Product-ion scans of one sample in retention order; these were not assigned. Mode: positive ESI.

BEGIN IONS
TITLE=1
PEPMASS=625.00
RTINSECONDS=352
84.9597 51
112.1124 23
114.0913 60
149.0230 74
201.0465 30
207.0657 42
229.0466 19
234.1280 37
238.1590 27
240.1750 50
244.2056 40
246.2428 22
252.1747 93
254.1906 19
256.2056 32
265.1068 36
279.0938 31
299.1095 26
363.1406 100
463.2907 19
464.2573 19
475.2516 26
479.1525 40
507.3138 29
519.2766 97
520.2798 22
575.8913 36
576.3953 24
END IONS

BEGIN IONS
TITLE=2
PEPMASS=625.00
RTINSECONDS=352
84.9596 42
112.1125 18
114.0914 49
149.0237 78
201.0466 24
207.0654 32
234.1277 20
235.2168 14
238.1595 25
240.1754 48
244.2058 30
252.1748 82
253.1787 13
256.2061 31
265.1072 34
279.0945 23
299.1095 17
363.1414 92
364.1449 14
428.2799 13
463.2931 14
475.2500 15
479.1526 36
507.3146 26
519.2771 100
520.2819 20
575.8912 28
576.3948 20
END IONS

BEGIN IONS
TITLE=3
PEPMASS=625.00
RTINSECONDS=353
84.9598 36
112.1121 19
114.0915 42
121.0288 14
149.0237 74
201.0468 24
207.0656 32
228.1638 11
234.1270 13
238.1592 18
240.1745 48
244.2057 29
252.1745 63
253.1777 11
256.2057 25
265.1074 31
279.0920 22
363.1416 99
364.1446 17
428.2792 19
475.2504 12
477.2640 11
479.1513 30
507.3139 22
519.2772 100
520.2804 19
575.8925 27
576.3956 16
END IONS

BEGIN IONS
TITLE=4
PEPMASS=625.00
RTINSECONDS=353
84.9597 37
112.1129 18
114.0913 44
149.0234 65
201.0464 21
207.0654 29
210.1485 12
235.2180 12
238.1594 15
240.1744 58
244.2063 33
252.1751 68
253.1789 11
256.2068 25
265.1075 26
279.0937 23
358.2739 14
363.1413 100
364.1450 14
428.2789 21
464.2581 11
475.2525 17
479.1519 28
507.3133 22
519.2770 95
520.2801 17
575.8922 25
576.3934 14
END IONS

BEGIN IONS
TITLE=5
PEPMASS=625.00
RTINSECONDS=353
84.9600 38
112.1130 17
114.0912 47
121.0293 15
149.0232 64
201.0471 26
207.0656 33
238.1586 12
240.1747 68
244.2060 40
252.1748 72
256.2075 30
265.1081 22
279.0931 25
301.1988 16
313.1628 13
358.2731 23
363.1412 100
364.1443 17
428.2811 22
464.2597 21
475.2521 18
479.1529 28
507.3124 25
519.2783 94
520.2827 19
575.8925 26
576.3939 17
END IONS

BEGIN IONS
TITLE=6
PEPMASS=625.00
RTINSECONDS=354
84.9597 45
112.1123 23
114.0914 57
149.0233 62
201.0467 35
207.0648 33
240.1743 86
241.1768 14
244.2059 39
252.1747 84
256.2056 34
265.1077 28
279.0933 34
301.1999 20
313.1633 17
358.2737 31
363.1414 100
428.2798 17
464.2593 38
464.7592 15
475.2501 19
479.1524 29
507.3130 26
519.2769 88
533.2599 14
563.3035 30
575.8921 27
576.3911 18
END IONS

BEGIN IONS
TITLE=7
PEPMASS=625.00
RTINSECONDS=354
84.9597 59
112.1127 35
114.0914 72
149.0233 61
201.0465 37
207.0658 40
240.1746 100
244.2063 56
252.1751 95
256.2058 44
265.1074 29
266.1895 22
279.0942 42
301.1991 23
313.1627 22
358.2739 30
363.1417 85
397.1270 26
464.2581 74
464.7617 32
475.2509 28
479.1544 37
507.3141 34
519.2764 77
533.2588 19
563.3030 80
575.8931 35
576.3918 19
END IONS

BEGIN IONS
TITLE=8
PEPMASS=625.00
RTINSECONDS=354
84.9600 41
112.1119 23
114.0915 48
149.0235 34
201.0466 29
207.0653 28
215.1288 13
240.1750 57
241.1762 13
244.2061 36
252.1751 57
256.2069 31
265.1073 20
279.0940 27
301.1998 12
358.2746 12
363.1424 35
397.1256 24
464.2581 69
464.7594 29
475.2525 12
479.1528 21
507.3134 22
519.2780 36
563.3027 100
564.3060 23
575.8912 19
576.3909 12
END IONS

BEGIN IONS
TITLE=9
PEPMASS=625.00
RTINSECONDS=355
84.9597 26
112.1123 14
114.0913 29
149.0237 22
201.0472 19
207.0667 17
215.1282 11
240.1742 35
244.2056 24
252.1749 36
256.2053 19
265.1077 11
266.1894 8
268.2082 8
279.0945 21
363.1419 15
397.1252 22
464.2580 54
464.7604 23
465.2581 9
479.1530 14
507.3141 17
519.2770 20
563.3033 100
564.3062 23
565.3146 9
575.8914 13
576.3936 9
END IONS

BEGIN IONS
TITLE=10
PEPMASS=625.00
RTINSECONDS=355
84.9598 23
100.1130 7
112.1123 12
114.0917 27
149.0235 21
201.0466 14
207.0656 16
215.1281 13
240.1742 26
244.2064 23
252.1747 30
254.1907 9
256.2058 19
265.1078 9
266.1904 8
279.0938 14
363.1412 10
397.1257 27
403.0982 7
464.2574 45
464.7593 20
479.1521 12
507.3138 14
519.2756 15
557.1627 13
563.3026 100
564.3069 22
575.8909 10
END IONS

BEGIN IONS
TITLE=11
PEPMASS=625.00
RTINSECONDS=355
84.9598 27
112.1126 12
114.0915 34
149.0238 32
201.0469 17
207.0661 18
215.1280 11
228.1655 11
240.1738 27
244.2057 27
252.1749 40
254.1914 12
256.2057 23
265.1070 10
279.0925 18
363.1402 14
397.1254 33
464.2574 44
464.7606 21
479.1528 11
507.3126 16
519.2778 20
557.1626 50
558.1663 10
563.3019 100
564.3069 22
575.8926 12
576.3926 10
END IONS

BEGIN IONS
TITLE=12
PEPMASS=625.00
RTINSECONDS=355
84.9597 28
112.1113 11
114.0914 33
149.0234 36
201.0462 18
207.0658 21
229.0470 10
238.1593 10
240.1746 29
244.2061 29
252.1745 44
254.1898 13
256.2063 25
279.0935 21
363.1416 21
369.1518 14
397.1248 32
403.0995 12
464.2568 36
464.7610 14
507.3143 17
519.2776 27
557.1621 100
558.1658 21
563.3024 69
564.3074 16
575.8894 11
576.3942 12
END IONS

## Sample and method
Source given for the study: cover crops
Preparation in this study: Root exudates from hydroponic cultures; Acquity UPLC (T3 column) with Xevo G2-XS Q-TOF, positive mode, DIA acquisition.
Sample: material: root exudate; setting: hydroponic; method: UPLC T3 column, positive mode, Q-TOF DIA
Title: CoverCrop RootExudates LCMS/MS DIA
Keywords: cover crops, root exudates
MassIVE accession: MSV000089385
